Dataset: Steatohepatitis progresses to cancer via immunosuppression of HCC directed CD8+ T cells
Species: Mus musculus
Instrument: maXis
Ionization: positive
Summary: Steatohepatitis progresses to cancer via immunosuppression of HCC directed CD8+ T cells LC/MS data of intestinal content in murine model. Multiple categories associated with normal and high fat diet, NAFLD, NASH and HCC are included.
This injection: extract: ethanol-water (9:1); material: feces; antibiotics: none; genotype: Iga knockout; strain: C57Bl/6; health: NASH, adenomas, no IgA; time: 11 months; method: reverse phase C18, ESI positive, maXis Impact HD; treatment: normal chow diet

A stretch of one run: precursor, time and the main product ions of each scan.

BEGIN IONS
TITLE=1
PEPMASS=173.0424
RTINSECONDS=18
84.959 46
85.036 27
102.064 27
106.122 20
110.005 35
110.073 20
111.054 28
112.073 69
114.053 87
126.059 21
126.070 25
126.090 23
127.087 30
128.033 47
128.070 256
129.067 27
130.063 46
131.045 51
136.106 25
138.094 27
146.025 31
147.107 26
155.044 32
155.120 20
156.014 20
156.099 47
171.087 24
173.042 999
END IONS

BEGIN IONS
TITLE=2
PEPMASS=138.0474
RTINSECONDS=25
86.882 37
94.038 41
98.970 102
100.074 51
110.030 96
119.035 212
120.017 77
120.040 67
121.082 35
138.048 999
END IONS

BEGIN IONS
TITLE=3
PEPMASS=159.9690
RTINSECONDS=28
77.001 139
86.091 234
97.968 772
98.970 215
101.057 221
113.956 190
114.054 215
114.126 139
115.981 114
116.985 367
117.947 177
125.068 183
128.023 152
132.976 152
141.958 999
143.064 95
149.037 139
159.966 335
END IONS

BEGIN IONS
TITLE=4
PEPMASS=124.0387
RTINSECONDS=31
84.961 67
105.999 39
124.037 999
END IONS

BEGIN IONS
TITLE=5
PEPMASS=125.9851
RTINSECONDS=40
84.958 999
98.972 82
102.967 85
125.985 230
END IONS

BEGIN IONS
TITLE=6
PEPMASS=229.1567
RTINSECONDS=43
85.064 80
100.074 602
112.047 112
113.038 152
116.069 89
127.042 85
130.087 263
136.038 85
141.957 192
142.082 116
158.017 147
162.995 80
183.065 71
184.074 129
186.982 107
188.042 103
190.958 116
194.080 152
199.035 147
201.013 98
201.030 103
205.032 71
205.136 165
210.085 98
212.059 156
212.090 71
214.173 125
229.154 999
END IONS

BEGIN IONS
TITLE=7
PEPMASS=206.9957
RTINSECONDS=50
98.970 73
115.036 195
116.014 70
116.982 81
118.944 70
135.970 92
144.958 140
145.924 62
150.968 81
156.984 77
157.067 84
159.947 103
161.959 95
162.048 103
164.983 353
165.983 107
174.977 51
176.934 95
177.963 95
182.979 84
183.010 77
192.103 99
195.120 140
205.154 73
206.996 999
END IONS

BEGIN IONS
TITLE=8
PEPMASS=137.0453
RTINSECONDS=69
90.942 60
92.965 55
110.015 72
116.985 55
118.941 113
119.011 60
119.034 120
120.993 65
121.035 46
129.012 99
137.044 999
END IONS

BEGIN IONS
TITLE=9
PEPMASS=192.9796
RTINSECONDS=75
84.959 120
99.987 117
116.960 117
130.962 51
132.962 105
133.927 89
134.972 124
134.997 93
142.948 78
146.985 120
148.989 58
153.976 58
162.966 140
163.983 89
164.984 665
165.023 62
171.985 74
173.962 113
176.967 47
177.003 144
183.013 124
192.980 999
END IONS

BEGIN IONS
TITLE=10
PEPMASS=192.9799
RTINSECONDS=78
102.973 107
116.959 95
123.079 63
131.974 71
132.950 155
135.042 202
148.972 103
148.987 79
149.010 123
150.962 135
152.157 87
164.988 432
167.115 119
171.994 131
173.962 79
174.973 222
192.978 999
END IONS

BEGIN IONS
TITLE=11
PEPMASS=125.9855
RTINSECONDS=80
83.051 59
84.958 999
102.969 164
124.021 67
125.982 143
END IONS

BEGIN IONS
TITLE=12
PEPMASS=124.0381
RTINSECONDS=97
84.957 53
124.038 999
END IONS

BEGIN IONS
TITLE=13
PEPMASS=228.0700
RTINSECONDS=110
95.059 116
96.042 96
116.067 119
118.065 90
122.057 87
128.071 112
133.031 331
146.059 90
154.059 135
155.179 106
158.012 257
158.050 100
164.037 96
167.075 93
167.104 100
173.038 106
173.128 93
179.112 87
180.068 84
182.048 103
183.109 96
199.008 96
199.039 96
200.120 109
212.088 141
217.061 90
222.061 90
228.069 999
END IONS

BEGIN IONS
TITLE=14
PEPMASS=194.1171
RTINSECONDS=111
104.996 80
116.962 80
135.114 94
136.045 56
137.129 80
144.962 111
148.046 73
149.055 111
150.052 73
153.963 70
154.097 63
155.064 59
156.960 97
157.063 94
158.095 132
161.956 97
163.115 125
164.081 77
164.987 209
167.123 94
172.108 122
172.992 49
173.985 84
175.123 77
183.122 164
186.073 77
194.120 999
END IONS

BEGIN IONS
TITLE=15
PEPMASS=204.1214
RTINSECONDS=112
84.958 68
100.998 74
111.965 68
115.042 84
116.963 105
116.989 84
118.054 81
130.065 93
132.043 74
133.973 81
139.009 99
144.077 90
146.060 543
150.032 99
158.028 78
158.078 96
158.116 74
160.042 99
178.051 121
179.930 84
183.012 87
184.927 65
186.108 189
188.070 999
188.224 65
189.074 230
192.132 96
195.070 81
END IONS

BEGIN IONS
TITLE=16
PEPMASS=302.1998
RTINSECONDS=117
86.095 158
116.066 294
117.079 137
123.119 282
132.063 178
134.094 203
138.091 145
144.101 224
159.112 286
181.116 141
185.166 228
187.109 402
189.125 178
212.110 149
213.023 145
213.092 153
213.127 182
213.159 141
220.780 145
251.021 158
257.133 182
281.094 178
283.139 274
292.677 207
293.176 245
293.700 191
296.150 145
302.198 999
END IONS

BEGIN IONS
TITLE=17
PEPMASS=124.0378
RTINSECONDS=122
84.958 46
110.012 50
113.962 60
124.038 999
END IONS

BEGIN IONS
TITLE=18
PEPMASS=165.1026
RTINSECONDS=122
84.956 67
120.081 149
123.040 71
123.964 82
124.085 74
125.988 192
132.008 106
132.083 125
141.014 78
141.981 106
143.084 196
144.000 172
149.096 94
162.032 137
165.102 999
END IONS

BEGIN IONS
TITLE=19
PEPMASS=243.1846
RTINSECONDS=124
81.067 52
86.094 44
96.047 38
102.091 134
102.123 56
110.068 42
115.086 38
123.116 131
126.094 48
129.110 40
133.077 40
137.094 45
137.121 47
143.036 42
153.098 51
155.971 71
160.008 66
162.073 66
164.031 40
170.027 48
172.984 47
197.151 42
198.115 38
199.997 38
210.238 38
222.120 42
233.147 68
243.186 999
END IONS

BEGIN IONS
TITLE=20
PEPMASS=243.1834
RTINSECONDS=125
85.067 124
98.097 133
102.092 303
124.116 120
129.107 137
130.958 153
133.997 166
147.114 91
154.048 100
171.086 108
173.121 120
184.033 112
184.137 133
188.089 100
191.159 108
193.138 116
195.020 149
195.046 129
195.967 104
197.010 104
200.977 149
211.142 95
213.136 141
220.080 166
227.138 145
231.082 141
232.141 124
243.180 999
END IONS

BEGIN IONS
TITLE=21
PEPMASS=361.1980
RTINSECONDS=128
116.072 221
132.102 208
141.101 179
149.101 162
164.100 225
171.114 145
176.793 157
180.042 145
180.063 191
182.116 174
186.112 145
200.129 999
201.138 157
207.086 145
218.137 183
219.143 217
244.106 196
264.987 149
270.123 204
271.174 196
307.159 149
308.162 217
343.193 344
344.186 187
351.712 162
354.831 174
358.244 162
359.192 204
END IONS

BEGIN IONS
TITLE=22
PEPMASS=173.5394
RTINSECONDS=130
85.073 53
109.954 103
109.969 136
110.049 66
113.962 177
127.978 103
128.985 66
131.976 96
132.956 55
134.037 63
137.952 55
137.964 103
138.009 68
140.071 66
146.064 81
147.011 260
148.036 305
150.016 126
150.057 63
155.814 88
161.012 999
161.048 114
162.029 323
162.055 131
164.048 96
167.029 68
170.019 366
171.032 66
END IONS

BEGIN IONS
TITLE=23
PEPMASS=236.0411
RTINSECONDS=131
84.080 236
89.123 368
123.044 201
162.029 347
162.055 826
163.058 236
172.114 305
178.022 222
182.057 250
188.126 243
192.979 423
193.126 250
194.038 208
202.136 347
204.115 243
206.121 222
206.996 208
208.007 333
214.149 208
217.011 229
217.988 402
219.969 222
220.977 291
221.025 631
226.018 451
232.740 236
233.983 277
236.042 999
END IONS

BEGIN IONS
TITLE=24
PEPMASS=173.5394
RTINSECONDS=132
109.967 136
113.963 136
117.053 69
131.957 60
132.004 112
132.851 40
132.962 93
132.998 132
133.048 83
133.088 60
133.950 76
137.960 199
146.040 103
147.003 89
147.013 89
147.028 96
148.039 605
149.040 79
150.012 56
152.009 66
155.977 93
156.838 103
161.011 999
162.030 721
163.006 86
163.902 93
166.015 69
170.018 354
END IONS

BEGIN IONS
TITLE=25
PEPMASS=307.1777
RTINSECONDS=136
112.085 384
117.058 122
119.092 128
120.078 134
130.068 210
146.019 105
157.075 323
158.059 221
162.052 128
175.078 154
175.098 218
176.073 128
190.054 102
248.117 160
261.088 399
262.094 122
262.148 108
263.136 207
287.050 96
289.080 198
290.170 163
291.091 117
292.164 146
292.820 96
296.066 149
296.158 96
305.671 108
307.177 999
END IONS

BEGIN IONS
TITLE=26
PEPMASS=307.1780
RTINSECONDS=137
79.052 220
83.086 148
86.097 187
95.082 176
113.089 159
129.101 269
155.108 198
157.076 335
158.060 241
159.072 154
175.090 148
175.149 170
176.075 225
191.086 170
192.062 181
210.151 148
211.145 302
244.194 159
245.225 274
246.170 203
252.278 220
255.119 187
258.773 159
261.129 148
263.001 192
297.103 329
305.151 307
307.177 999
END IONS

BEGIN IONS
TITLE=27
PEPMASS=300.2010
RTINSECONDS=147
99.043 123
120.078 202
126.057 217
138.059 133
143.068 133
144.096 157
145.053 231
157.079 148
159.067 167
166.072 157
170.104 162
172.104 138
193.140 999
202.109 738
203.109 133
211.080 197
216.124 699
222.125 197
227.138 320
238.099 123
243.135 123
245.151 128
250.152 354
279.104 187
285.105 177
285.280 128
296.050 157
300.198 940
END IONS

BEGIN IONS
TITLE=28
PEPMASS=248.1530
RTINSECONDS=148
84.076 47
91.052 43
95.049 25
112.110 59
113.069 51
120.055 86
129.131 27
136.077 31
155.118 290
163.039 40
172.023 28
172.068 30
187.006 28
197.094 34
206.114 28
210.064 41
211.065 25
217.092 25
219.142 41
224.102 27
225.090 659
226.099 65
228.153 47
229.202 122
230.203 61
240.110 31
240.142 100
248.153 999
END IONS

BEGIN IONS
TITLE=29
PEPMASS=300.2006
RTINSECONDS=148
97.108 98
123.052 82
123.115 257
143.094 470
144.102 106
145.053 128
145.128 106
159.065 117
167.034 96
185.005 82
191.128 109
193.142 464
200.103 131
201.088 85
201.136 136
202.109 104
203.142 117
216.130 131
227.137 131
245.101 112
245.149 183
250.147 147
256.018 109
257.259 112
259.069 106
272.060 98
281.096 117
300.201 999
END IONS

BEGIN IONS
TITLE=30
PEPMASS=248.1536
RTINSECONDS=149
96.996 26
103.030 19
112.113 40
119.050 19
120.054 25
129.136 23
131.049 53
131.126 19
139.009 23
146.059 18
155.117 135
161.062 19
170.101 21
179.082 18
197.100 26
203.221 30
208.059 19
209.062 26
210.074 41
212.179 60
225.093 390
226.094 130
227.148 117
229.201 220
230.206 33
234.146 20
240.140 36
248.152 999
END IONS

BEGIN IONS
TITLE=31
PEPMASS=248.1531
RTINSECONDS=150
85.029 41
112.115 81
119.052 64
120.055 68
129.136 88
130.150 43
131.051 111
134.123 40
137.070 41
155.116 198
163.037 60
170.088 64
171.018 52
178.074 41
197.061 44
201.059 45
202.108 44
208.092 40
210.071 71
225.092 743
226.097 79
227.110 43
227.150 144
229.202 321
230.206 123
231.052 47
231.799 41
248.154 999
END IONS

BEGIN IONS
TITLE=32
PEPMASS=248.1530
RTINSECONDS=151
88.039 45
115.101 51
120.013 38
136.031 46
140.126 47
149.013 35
155.116 147
156.072 34
166.163 55
188.815 71
192.046 41
197.054 34
202.971 42
206.148 43
210.067 60
218.137 39
220.028 51
224.175 46
225.059 39
225.092 395
226.101 76
227.085 37
229.038 34
229.201 97
229.966 34
230.203 42
238.037 64
248.153 999
END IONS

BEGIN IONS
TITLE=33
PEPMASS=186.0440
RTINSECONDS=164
84.952 105
98.974 202
111.079 105
121.037 89
121.066 400
122.096 144
126.045 128
134.999 148
139.111 101
141.015 93
141.105 152
142.084 101
144.015 66
145.952 117
149.060 533
149.856 74
153.056 62
167.068 89
169.043 101
176.012 97
179.113 82
186.043 999
END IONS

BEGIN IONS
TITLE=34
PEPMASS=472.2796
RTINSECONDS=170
114.064 49
137.059 51
176.053 32
177.048 37
202.102 35
205.129 43
206.119 215
207.118 42
208.111 31
220.136 36
223.144 45
236.130 207
237.129 79
251.161 46
253.155 34
255.156 32
276.207 46
277.186 52
294.216 53
295.224 37
297.116 40
299.089 31
306.217 44
361.153 31
455.251 98
469.311 57
470.234 49
472.280 999
END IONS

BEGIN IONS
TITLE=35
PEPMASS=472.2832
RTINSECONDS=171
102.984 120
120.086 143
141.099 105
148.102 111
157.133 93
186.007 108
206.122 178
208.128 131
234.120 105
236.081 143
236.131 149
237.133 126
248.135 134
255.103 117
301.056 129
321.064 140
328.086 102
336.656 93
357.102 117
357.239 134
384.200 102
410.212 105
424.928 161
453.669 99
464.698 96
470.200 111
470.741 178
472.281 999
END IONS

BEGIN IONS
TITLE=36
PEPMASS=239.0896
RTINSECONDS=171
95.081 134
107.045 115
112.992 134
113.028 196
116.989 163
163.973 110
177.006 91
202.011 91
208.047 158
212.042 134
213.026 172
215.117 163
219.134 191
236.036 148
237.095 115
239.091 999
END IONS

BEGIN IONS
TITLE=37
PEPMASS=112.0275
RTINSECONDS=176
75.010 83
81.007 40
82.978 58
84.016 207
88.954 98
90.944 66
93.016 138
97.009 86
99.021 196
100.013 92
100.031 69
100.095 37
100.937 32
106.025 109
109.021 60
112.025 999
END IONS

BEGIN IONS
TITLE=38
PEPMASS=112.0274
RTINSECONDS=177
82.009 69
84.012 250
88.951 96
90.944 51
93.018 348
99.018 181
103.023 43
106.013 59
106.027 63
112.027 999
END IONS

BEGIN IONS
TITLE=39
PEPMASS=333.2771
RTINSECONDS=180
116.069 118
120.077 155
123.114 122
126.091 118
132.055 118
140.049 113
143.096 122
187.050 122
187.089 160
208.144 134
209.066 134
230.968 134
232.095 130
252.083 113
254.135 143
255.106 168
267.048 113
279.068 143
287.117 164
289.967 118
315.122 143
317.118 147
317.219 122
318.105 130
331.217 222
331.263 558
331.690 197
333.282 999
END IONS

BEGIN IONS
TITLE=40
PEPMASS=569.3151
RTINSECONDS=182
109.107 158
110.102 158
136.068 131
137.058 140
143.115 140
178.091 140
182.079 149
196.070 140
229.159 215
243.100 149
260.113 206
300.151 140
314.118 153
337.210 140
348.024 171
368.970 184
375.172 206
393.278 145
399.247 153
434.113 188
446.127 145
460.189 158
498.504 158
526.513 758
526.999 188
537.189 145
567.193 136
569.321 999
END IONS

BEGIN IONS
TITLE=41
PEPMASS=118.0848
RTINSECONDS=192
76.931 54
100.077 60
118.087 999
END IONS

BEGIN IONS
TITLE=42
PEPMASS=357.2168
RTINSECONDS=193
82.063 85
86.092 78
93.069 64
102.089 95
114.064 64
115.038 114
116.068 116
143.094 563
145.049 235
159.068 87
192.056 70
199.182 111
202.107 180
208.130 76
216.123 421
228.124 93
229.166 70
250.155 772
256.162 76
257.097 74
261.108 64
262.096 97
285.060 68
324.215 114
325.162 64
337.220 76
355.113 68
357.215 999
END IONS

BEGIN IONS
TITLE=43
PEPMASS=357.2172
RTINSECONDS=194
95.075 123
99.987 116
123.115 120
129.071 116
133.033 127
143.094 217
144.069 135
150.044 109
159.072 165
161.100 172
176.988 109
177.116 157
199.186 191
202.110 404
209.085 109
216.123 277
227.180 168
228.114 146
250.152 744
263.162 307
283.060 112
291.707 123
327.197 123
338.062 153
339.223 123
342.806 127
355.683 138
357.215 999
END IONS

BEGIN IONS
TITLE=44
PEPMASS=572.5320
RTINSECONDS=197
120.050 108
175.029 104
185.073 101
215.139 161
221.112 114
236.146 108
241.024 108
334.030 108
343.044 104
346.132 111
352.867 111
374.067 148
385.133 104
407.099 124
444.111 114
444.488 128
447.172 141
472.183 108
475.216 138
526.510 999
527.014 310
533.164 185
537.822 151
538.119 118
543.499 145
569.823 124
570.183 118
570.775 121
END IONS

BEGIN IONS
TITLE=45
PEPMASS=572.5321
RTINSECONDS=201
120.078 162
131.003 391
142.052 128
149.010 132
151.055 153
166.985 132
213.129 417
221.058 153
259.070 157
273.069 145
287.181 123
313.027 140
359.093 191
378.281 123
395.487 217
415.119 132
427.068 123
428.000 136
450.493 128
497.175 136
526.509 999
527.000 157
528.518 136
540.227 128
550.025 140
561.696 136
562.205 145
570.155 132
END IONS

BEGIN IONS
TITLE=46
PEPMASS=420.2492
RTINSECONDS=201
90.053 135
122.028 111
123.022 111
134.994 107
140.069 111
163.079 127
172.102 147
194.107 139
194.987 159
211.098 115
211.999 111
220.122 127
229.029 123
235.109 119
254.051 127
265.125 131
275.147 115
278.143 183
295.170 247
295.783 131
302.114 111
305.210 143
331.224 191
364.690 131
366.150 147
379.155 131
418.222 159
420.252 999
END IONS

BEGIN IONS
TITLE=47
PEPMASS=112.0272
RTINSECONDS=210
90.015 143
93.017 438
112.028 999
END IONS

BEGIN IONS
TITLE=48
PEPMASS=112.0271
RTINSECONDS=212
84.014 167
88.002 85
98.016 220
99.017 187
99.882 65
109.018 111
112.027 999
END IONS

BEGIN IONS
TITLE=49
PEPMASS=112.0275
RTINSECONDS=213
81.007 180
84.013 411
88.020 252
88.997 147
93.018 176
97.010 134
99.019 269
101.936 134
112.028 999
END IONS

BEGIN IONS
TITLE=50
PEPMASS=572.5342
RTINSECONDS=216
110.058 60
127.043 64
131.001 97
137.095 143
159.116 91
181.078 95
217.137 60
227.924 60
268.092 99
337.212 62
353.238 68
364.987 72
405.274 66
431.006 79
436.098 60
491.154 89
498.232 89
506.122 75
519.981 70
524.157 123
525.977 81
526.505 999
527.010 157
527.166 62
530.187 115
539.165 62
542.867 77
545.197 62
END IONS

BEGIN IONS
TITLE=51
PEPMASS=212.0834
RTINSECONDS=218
84.959 41
97.070 52
110.092 28
121.063 31
131.086 32
132.008 42
139.045 37
144.001 57
148.118 34
149.060 84
149.080 28
149.937 34
155.066 47
159.065 56
174.066 42
175.092 25
183.073 32
184.992 50
185.017 41
185.997 41
187.007 31
187.079 36
187.114 25
195.031 34
203.089 25
204.036 34
205.019 83
212.083 999
END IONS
